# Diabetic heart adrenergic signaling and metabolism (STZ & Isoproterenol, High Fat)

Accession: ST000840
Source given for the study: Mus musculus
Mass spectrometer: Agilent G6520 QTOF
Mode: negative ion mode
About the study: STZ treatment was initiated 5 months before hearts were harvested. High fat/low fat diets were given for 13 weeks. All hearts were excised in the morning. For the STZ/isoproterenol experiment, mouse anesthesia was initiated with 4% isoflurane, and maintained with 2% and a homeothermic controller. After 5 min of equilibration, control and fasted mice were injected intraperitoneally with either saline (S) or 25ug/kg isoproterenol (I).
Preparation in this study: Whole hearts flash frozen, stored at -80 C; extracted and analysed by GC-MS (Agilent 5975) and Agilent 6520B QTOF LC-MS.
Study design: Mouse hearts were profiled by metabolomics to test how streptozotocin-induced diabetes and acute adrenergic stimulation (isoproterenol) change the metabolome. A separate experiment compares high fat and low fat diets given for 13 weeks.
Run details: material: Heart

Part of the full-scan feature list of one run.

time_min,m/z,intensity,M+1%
20.28,116.929,8.5e2,-
20.28,397.866,6.0e2,-
20.28,515.288,5.9e2,-
20.28,278.154,5.9e2,-
20.30,176.896,9.7e2,-
20.30,491.273,6.0e2,-
20.31,188.940,6.5e2,-
20.31,505.280,6.3e2,-
20.31,444.244,5.7e2,-
20.33,116.959,1.1e3,-
20.33,476.331,9.0e2,-
20.35,490.295,6.5e2,-
20.36,136.892,7.5e2,-
20.38,462.274,9.4e2,-
20.38,488.282,8.7e2,-
20.38,395.864,6.5e2,-
20.38,141.019,6.1e2,-
20.38,693.972,6.0e2,-
20.40,450.304,5.7e2,-
20.41,120.039,8.3e2,-
20.41,346.880,6.2e2,-
20.43,603.958,7.3e2,-
20.44,491.263,7.5e2,-
20.46,176.899,1.1e3,-
20.46,440.869,9.3e2,-
20.46,459.310,7.6e2,-
20.46,216.916,6.9e2,-
20.46,177.040,6.0e2,-
20.48,160.841,9.8e2,-
20.48,299.820,8.4e2,-
20.48,197.958,7.9e2,-
20.48,416.267,7.0e2,-
20.49,318.885,8.0e2,-
20.49,967.005,7.1e2,-
20.51,477.269,6.5e2,-
20.53,474.843,7.4e2,-
20.54,476.333,7.7e2,-
20.61,290.907,1.1e3,-
20.61,423.274,1.1e3,-
20.61,255.823,5.9e2,-
20.61,248.971,5.9e2,-
20.61,211.933,5.7e2,-
20.63,275.219,1.2e3,-
20.63,517.277,6.0e2,-
20.64,195.908,8.3e2,-
20.66,235.923,8.0e2,-
20.68,219.847,7.0e2,-
20.69,488.287,1.0e3,-
20.71,313.909,7.7e2,-
20.71,174.059,7.0e2,-
20.71,1017.965,6.4e2,-
20.71,364.241,6.4e2,-
20.71,416.265,6.4e2,-
20.71,278.154,5.9e2,-
20.73,473.278,7.8e2,-
20.73,581.372,6.9e2,-
20.73,380.905,6.6e2,-
20.73,416.272,6.6e2,-
20.73,505.279,6.0e2,-
20.74,365.890,7.9e2,-
20.78,423.279,8.4e2,-
20.79,435.281,9.9e2,-
20.79,397.865,7.8e2,-
20.79,477.272,7.2e2,-
20.79,318.888,6.3e2,-
20.81,283.265,7.9e2,-
20.83,463.271,1.0e3,-
20.83,828.987,8.3e2,-
20.83,1015.990,6.2e2,-
20.83,450.312,5.6e2,-
20.84,420.012,5.9e2,-
20.88,503.277,9.7e2,-
20.88,230.916,8.4e2,-
20.89,488.281,7.4e2,-
20.89,504.303,6.5e2,-
20.91,275.222,1.0e3,-
20.91,603.961,9.2e2,-
20.91,316.885,6.9e2,-
20.91,275.884,6.2e2,-
20.93,197.903,5.6e2,-
20.94,174.059,6.5e2,-
20.96,275.109,6.4e2,-
20.98,428.839,8.1e2,-
20.98,215.913,6.4e2,-
20.98,476.334,5.9e2,-
20.98,120.040,5.8e2,-
20.99,159.892,9.5e2,-
20.99,473.281,7.6e2,-
20.99,490.290,6.0e2,-
21.01,192.912,1.1e3,-
21.01,137.936,7.0e2,-
21.03,477.272,6.4e2,-
21.03,432.264,6.3e2,-
21.03,197.957,6.3e2,-
21.03,416.272,6.1e2,-
21.03,505.275,5.9e2,-
21.03,254.959,5.8e2,-
21.04,474.841,7.2e2,-
21.06,120.038,6.2e2,-
21.07,275.218,1.0e3,-
